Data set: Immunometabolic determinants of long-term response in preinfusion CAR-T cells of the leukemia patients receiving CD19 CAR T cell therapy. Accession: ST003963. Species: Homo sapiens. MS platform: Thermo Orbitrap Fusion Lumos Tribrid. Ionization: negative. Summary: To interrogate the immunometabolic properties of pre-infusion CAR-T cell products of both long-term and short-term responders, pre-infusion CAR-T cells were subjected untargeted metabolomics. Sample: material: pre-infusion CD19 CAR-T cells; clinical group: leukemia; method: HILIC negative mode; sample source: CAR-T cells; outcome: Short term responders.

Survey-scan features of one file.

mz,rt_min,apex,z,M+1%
186.9335,1.97,7.6e4,-,-
160.9432,1.97,6.3e4,-,-
202.0455,1.97,6.2e4,-,-
113.9942,1.97,6.0e4,-,-
288.0183,1.97,5.0e4,-,-
130.0591,1.97,3.7e4,-,-
121.0295,1.98,3.0e5,-,-
195.0498,1.98,5.1e4,-,-
158.8710,1.98,3.1e4,-,-
202.0895,1.99,3.2e5,-,-
123.9021,1.99,3.0e5,-,-
111.9375,1.99,1.3e5,-,-
202.0996,2.00,1.6e5,-,-
135.9503,2.00,9.2e4,-,-
88.0150,2.00,3.3e4,-,-
199.0225,2.00,2.8e4,-,-
162.9560,2.03,9.8e4,-,-
202.0581,2.04,2.3e5,-,-
202.0400,2.04,9.1e4,-,-
131.0349,2.04,6.7e4,-,-
119.9761,2.04,5.7e4,-,-
161.9356,2.05,4.6e4,-,-
164.9513,2.05,4.0e4,-,-
142.0202,2.05,2.9e4,-,-
184.9380,2.06,1.9e5,-,-
203.9727,2.06,4.3e4,-,-
299.9577,2.06,3.4e4,-,-
115.0400,2.07,3.3e5,-,-
125.9000,2.07,1.3e5,-,-
138.9408,2.07,1.2e5,-,-
114.9492,2.07,1.2e5,-,-
141.9377,2.07,9.4e4,-,-
118.0047,2.07,7.6e4,-,-
113.9943,2.07,7.0e4,-,-
161.0105,2.07,6.8e4,-,-
201.6826,2.07,6.3e4,-,-
98.9491,2.07,6.0e4,-,-
339.2000,2.07,5.1e4,-,-
193.8804,2.07,5.1e4,-,-
227.1285,2.07,3.9e4,-,-
195.8757,2.07,3.0e4,-,-
94.9806,2.08,2.5e5,-,-
158.9461,2.08,7.0e4,-,-
202.1123,2.09,5.6e4,-,-
112.9825,2.10,6.2e4,-,-
257.9471,2.11,6.5e4,-,-
156.0052,2.11,4.4e4,-,-
202.0581,2.13,1.9e5,-,-
202.1025,2.13,1.0e5,-,-
112.9816,2.13,6.6e4,-,-
202.4762,2.13,5.7e4,-,-
116.9244,2.13,3.6e4,-,-
85.9996,2.13,5.0e4,-,-
93.0094,2.15,2.9e5,-,-
202.0373,2.15,3.6e4,-,-
116.9342,2.18,3.2e5,-,-
94.9806,2.19,2.6e5,-,-
112.9892,2.19,1.3e5,-,-
202.4728,2.19,9.1e4,-,-
202.8091,2.20,5.9e4,-,-
272.8831,2.20,4.0e4,-,-
195.9065,2.20,3.9e4,-,-
158.9465,2.21,4.8e4,-,-
179.0542,2.21,3.1e4,-,-
202.0455,2.22,8.2e4,-,-
215.0417,2.22,3.1e4,-,-
202.0612,2.23,2.5e5,-,-
85.0066,2.23,4.0e4,-,-
115.0400,2.24,3.1e5,-,-
112.9991,2.24,2.9e5,-,-
116.0254,2.25,1.7e5,-,-
182.0206,2.26,3.1e4,-,-
154.0258,2.26,3.0e4,-,-
112.9894,2.29,1.5e5,-,-
202.0525,2.29,9.3e4,-,-
202.0552,2.32,1.0e5,-,-
202.0370,2.32,4.1e4,-,-
123.9021,2.33,2.9e5,-,-
139.9381,2.33,2.6e5,-,-
112.9812,2.33,6.9e4,-,-
290.9970,2.33,5.0e4,-,-
135.9389,2.33,3.8e4,-,-
112.9910,2.34,7.0e4,-,-
202.0451,2.34,4.7e4,-,-
112.9991,2.35,2.6e5,-,-
180.0339,2.35,3.2e4,-,-
130.0510,2.36,2.9e4,-,-
202.4755,2.38,9.6e4,-,-
116.9251,2.39,3.1e4,-,-
147.0300,2.39,2.9e4,-,-
168.0667,2.41,4.1e4,-,-
115.0400,2.42,2.9e5,-,-
112.9888,2.42,1.2e5,-,-
112.9991,2.43,3.0e5,-,-
201.6822,2.45,8.7e4,-,-
102.0098,2.45,8.8e4,-,-
115.0400,2.46,3.1e5,-,-
116.9342,2.46,3.1e5,-,-
146.9660,2.46,2.9e5,-,-
93.0094,2.46,2.9e5,1,6
121.0295,2.49,3.2e5,-,-
112.9824,2.49,6.1e4,-,-
139.9380,2.50,2.4e5,-,-
202.1148,2.50,4.0e4,-,-
112.9894,2.51,1.7e5,-,-
208.0470,2.51,6.6e4,-,-
135.9499,2.51,6.6e4,-,-
85.0066,2.51,3.7e4,-,-
89.0244,2.52,3.2e5,-,-
202.0994,2.52,1.6e5,-,-
288.0089,2.52,9.4e4,-,-
202.0456,2.52,6.6e4,-,-
201.6846,2.53,1.2e5,-,-
89.8136,2.53,4.4e4,-,-
123.9021,2.53,2.3e5,-,-
202.0576,2.53,2.1e5,-,-
202.0963,2.53,2.0e5,-,-
202.4730,2.54,1.3e5,-,-
199.0231,2.54,2.9e4,-,-
112.9991,2.56,2.6e5,-,-
202.0612,2.57,2.5e5,-,-
202.0494,2.57,8.7e4,-,-
139.9381,2.59,2.5e5,-,-
112.9894,2.60,1.5e5,-,-
178.8442,2.60,6.4e4,-,-
307.8993,2.60,2.8e4,-,-
87.0087,2.60,3.3e5,-,-
93.0094,2.60,3.1e5,-,-
89.0244,2.61,2.9e5,-,-
241.0831,2.61,5.2e4,-,-
112.9822,2.62,5.1e4,-,-
202.0538,2.63,8.8e4,-,-
135.9506,2.63,5.8e4,-,-
115.0400,2.65,3.2e5,-,-
222.7647,2.66,3.2e4,-,-
140.9862,2.67,2.9e4,-,-
116.9342,2.68,2.9e5,-,-
180.8420,2.68,5.8e4,-,-
205.2070,2.68,3.1e4,-,-
202.0589,2.69,1.6e5,-,-
243.0065,2.69,3.1e4,-,-
112.9991,2.70,2.8e5,-,-
129.0557,2.70,2.8e5,1,8
353.0490,2.70,4.0e4,-,-
115.0400,2.71,3.2e5,-,-
72.9931,2.72,3.0e5,-,-
202.0608,2.72,2.7e5,-,-
113.9942,2.72,5.8e4,-,-
202.1087,2.72,3.8e4,-,-
202.4755,2.73,9.0e4,-,-
201.6863,2.73,7.9e4,-,-
94.0047,2.73,3.7e4,-,-
165.0305,2.73,2.9e4,-,-
109.9421,2.74,2.0e5,-,-
80.9188,2.75,4.7e4,-,-
78.9209,2.75,4.5e4,-,-
112.9902,2.76,1.6e5,-,-
158.9465,2.76,4.9e4,-,-
243.1236,2.77,2.9e4,-,-
165.8943,2.78,2.9e4,-,-
89.0244,2.79,3.0e5,-,-
135.9507,2.79,4.8e4,-,-
220.1468,2.80,3.4e4,-,-
121.0295,2.82,3.1e5,-,-
101.0244,2.84,3.1e5,-,-
135.9499,2.84,5.6e4,-,-
158.9461,2.84,4.7e4,-,-
115.0400,2.85,3.2e5,-,-
202.1121,2.85,5.5e4,-,-
121.0295,2.86,3.2e5,-,-
167.8515,2.87,1.0e5,-,-
178.8151,2.87,6.4e4,-,-
180.8128,2.87,3.4e4,-,-
222.7644,2.87,2.9e4,-,-
113.9942,2.89,5.8e4,-,-
115.0400,2.92,3.2e5,-,-
112.9991,2.92,2.7e5,-,-
111.0200,2.92,2.4e5,-,-
202.0434,2.92,5.0e4,-,-
121.0295,2.94,3.1e5,-,-
112.9892,2.94,1.6e5,-,-
116.9342,2.95,3.3e5,-,-
202.4759,2.95,5.4e4,-,-
202.0368,2.95,4.5e4,-,-
158.9458,2.96,5.1e4,-,-
112.9825,2.97,6.5e4,-,-
158.9465,2.98,3.6e4,-,-
139.9381,2.99,1.9e5,-,-
176.8175,2.99,4.3e4,-,-
80.9189,2.99,4.1e4,-,-
87.0087,3.00,3.2e5,-,-
112.9991,3.00,2.7e5,-,-
202.0612,3.00,2.4e5,-,-
115.0400,3.00,3.2e5,-,-
202.0451,3.00,7.7e4,-,-
202.1089,3.00,6.5e4,-,-
201.6813,3.00,4.9e4,-,-
165.0193,3.01,1.6e5,-,-
169.8496,3.01,1.4e5,-,-
202.4728,3.01,7.5e4,-,-
113.9942,3.02,4.4e4,-,-
182.9886,3.03,3.3e5,-,-
341.9660,3.03,1.2e5,1,16
323.9610,3.03,5.6e4,-,-
171.8476,3.03,4.5e4,-,-
139.9381,3.04,1.9e5,-,-
112.9811,3.04,6.3e4,-,-
115.0400,3.06,3.3e5,-,-
182.0206,3.08,2.8e4,-,-
121.0295,3.09,3.2e5,-,-
78.9208,3.09,3.0e4,-,-
202.4731,3.10,9.0e4,-,-
113.9942,3.10,5.1e4,-,-
112.9991,3.13,2.8e5,-,-
158.9449,3.13,3.7e4,-,-
111.0200,3.14,2.2e5,-,-
121.0295,3.15,3.1e5,-,-
78.9205,3.15,3.4e4,-,-
112.9991,3.16,2.7e5,-,-
89.8136,3.18,3.8e4,-,-
158.9463,3.19,5.6e4,-,-
78.9208,3.19,3.3e4,-,-
80.9182,3.21,4.0e4,-,-
80.9188,3.22,3.6e4,-,-
112.9808,3.23,4.6e4,-,-
208.9344,3.24,6.6e4,-,-
235.9536,3.25,5.6e4,-,-
202.0582,3.25,1.9e5,-,-
115.0400,3.26,3.3e5,-,-
202.0348,3.28,4.1e4,-,-
206.1548,3.30,2.9e4,-,-
94.9806,3.31,2.6e5,-,-
178.2912,3.33,4.7e4,-,-
202.0608,3.33,2.1e5,-,-
238.9125,3.33,3.0e4,-,-
137.0356,3.34,8.7e4,-,-
202.0424,3.35,7.1e4,-,-
112.9823,3.35,5.7e4,-,-
93.0094,3.36,2.8e5,-,-
111.0200,3.36,2.4e5,-,-
112.9895,3.36,1.7e5,-,-
215.0145,3.36,1.4e5,-,-
201.6874,3.36,6.1e4,-,-
135.9501,3.36,5.3e4,-,-
85.0066,3.36,4.0e4,-,-
85.0059,3.36,3.7e4,-,-
202.0363,3.38,6.5e4,-,-
89.8136,3.38,4.0e4,-,-
353.0490,3.38,2.9e4,-,-
111.0201,3.41,2.3e5,-,-
112.9810,3.42,4.6e4,-,-
339.9273,3.44,5.6e4,-,-
116.9343,3.45,3.2e5,-,-
129.0557,3.45,2.8e5,-,-
122.0840,3.45,2.5e5,-,-
333.0027,3.45,3.3e4,-,-
94.9806,3.46,2.8e5,-,-
122.9758,3.46,2.8e5,-,-
89.0244,3.49,3.3e5,-,-
111.0200,3.49,2.3e5,-,-
202.4730,3.49,8.7e4,-,-
202.0484,3.49,7.9e4,-,-
276.9315,3.49,7.5e4,-,-
79.9573,3.49,3.4e4,-,-
271.1187,3.49,3.2e4,-,-
325.1842,3.49,1.3e5,-,-
241.9960,3.49,4.3e4,-,-
220.1468,3.50,4.6e4,-,-
291.1997,3.50,3.2e4,-,-
239.0593,3.50,3.1e4,-,-
258.9208,3.51,7.1e4,-,-
115.0400,3.52,3.1e5,-,-
121.0295,3.53,3.3e5,-,-
116.9343,3.53,2.9e5,-,-
277.1840,3.53,3.9e4,-,-
202.1128,3.54,3.7e4,-,-
135.9500,3.55,4.7e4,-,-
113.9937,3.55,3.3e4,-,-
351.1116,3.55,3.3e4,-,-
124.9840,3.56,8.8e4,-,-
268.1302,3.56,3.9e4,-,-
264.9400,3.57,6.7e4,-,-
186.1135,3.57,4.8e4,-,-
243.1793,3.57,4.8e4,-,-
170.0458,3.57,2.8e4,-,-
101.0244,3.58,3.1e5,-,-
122.0840,3.58,2.5e5,-,-
202.0580,3.58,1.9e5,-,-
202.0476,3.58,6.4e4,-,-
217.0117,3.58,5.5e4,-,-
180.0299,3.60,2.9e4,-,-
93.0346,3.60,2.8e4,-,-
129.0557,3.61,2.8e5,-,-
135.9501,3.61,4.3e4,-,-
113.9940,3.61,3.7e4,-,-
202.0995,3.62,1.5e5,-,-
112.9896,3.62,1.0e5,-,-
202.4752,3.62,8.2e4,-,-
222.0766,3.62,2.8e4,-,-
198.9548,3.63,1.4e5,-,-
92.0587,3.63,1.1e5,-,-
202.1055,3.63,9.5e4,-,-
300.9680,3.63,6.8e4,-,-
89.8136,3.63,4.1e4,-,-
302.9280,3.63,3.4e4,-,-
307.9468,3.63,3.0e4,-,-
265.9378,3.63,2.8e4,-,-
336.8985,3.64,8.0e4,-,-
222.9909,3.64,3.5e4,-,-
243.1599,3.65,5.0e4,-,-
129.0557,3.65,2.9e5,-,-
197.9581,3.66,3.7e4,-,-
229.1077,3.67,3.1e4,-,-
113.9942,3.67,3.0e4,-,-
330.9190,3.67,2.9e4,-,-
121.0296,3.68,3.0e5,-,-
202.0540,3.68,1.3e5,-,-
227.1649,3.68,4.3e4,-,-
357.9381,3.68,2.9e4,-,-
112.9991,3.69,2.9e5,-,-
197.0819,3.70,3.5e4,-,-
115.0400,3.71,3.1e5,-,-
202.0580,3.71,1.7e5,-,-
138.9875,3.71,1.5e5,-,-
268.9422,3.71,3.9e4,-,-
222.1576,3.71,2.9e4,-,-
94.9806,3.72,3.0e5,-,-
87.0087,3.73,3.3e5,1,7
117.9287,3.73,2.2e5,-,-
163.0401,3.73,3.2e4,-,-
101.0244,3.74,2.8e5,1,7
267.0904,3.75,1.4e5,-,-
223.0277,3.75,2.9e4,-,-
202.1024,3.76,8.9e4,-,-
213.0769,3.76,4.1e4,-,-
89.8136,3.76,4.0e4,-,-
137.9912,3.76,3.9e4,-,-
215.1289,3.76,3.4e4,-,-
202.0611,3.77,2.7e5,-,-
474.9642,3.77,9.2e4,-,-
97.0659,3.77,6.0e4,-,-
215.0512,3.77,4.5e4,-,-
235.1211,3.78,5.0e4,-,-
157.0507,3.80,1.1e5,-,-
85.0065,3.80,4.2e4,-,-
257.1394,3.81,3.3e4,-,-
251.1482,3.82,3.9e4,-,-
116.9344,3.83,2.9e5,-,-
171.0775,3.83,6.0e4,-,-
201.9865,3.83,3.2e4,-,-
229.9693,3.84,4.5e4,-,-
175.9810,3.84,3.0e4,-,-
287.9790,3.85,1.3e5,-,-
133.0507,3.85,6.4e4,-,-
105.0172,3.85,4.3e4,-,-
112.9992,3.86,3.1e5,-,-
171.1026,3.86,1.7e5,-,-
202.0451,3.86,7.2e4,-,-
115.0400,3.87,3.2e5,-,-
202.0550,3.87,1.4e5,-,-
228.1603,3.88,1.5e5,1,13
202.4733,3.88,9.5e4,-,-
191.1077,3.88,6.1e4,-,-
310.1407,3.88,4.3e4,-,-
295.0852,3.88,3.9e4,-,-
278.9871,3.88,3.8e4,-,-
299.1498,3.88,3.1e4,-,-
125.0608,3.88,3.0e4,-,-
303.9011,3.88,2.9e4,-,-
265.0747,3.89,1.7e5,1,11
116.9343,3.91,2.3e5,-,-
85.0065,3.92,3.9e4,-,-
74.0247,3.93,2.9e4,-,-
241.1443,3.93,3.7e4,-,-
292.9917,3.93,3.4e4,-,-
257.1754,3.93,2.8e4,-,-
259.1186,3.94,3.4e4,-,-
211.0976,3.94,3.1e4,-,-
352.2130,3.94,3.0e4,-,-
163.0249,3.94,2.8e4,-,-
116.9344,3.95,2.3e5,-,-
202.0578,3.95,1.7e5,-,-
202.0460,3.95,9.2e4,-,-
202.1088,3.95,4.9e4,-,-
142.0202,3.95,3.3e4,-,-
227.2013,3.95,2.9e4,-,-
195.8550,3.95,2.9e4,-,-
187.0611,3.96,4.3e4,-,-
243.1235,3.96,3.4e4,-,-
202.1025,3.97,9.7e4,-,-
94.9806,3.99,3.1e5,-,-
225.1128,3.99,2.8e4,-,-
267.9341,4.00,6.2e4,-,-
237.1089,4.00,2.8e4,-,-
243.9677,4.01,3.5e4,-,-
232.9752,4.04,1.3e5,-,-
202.1057,4.04,7.1e4,-,-
201.3524,4.04,7.1e4,-,-
202.8092,4.04,6.8e4,-,-
202.0436,4.04,6.7e4,-,-
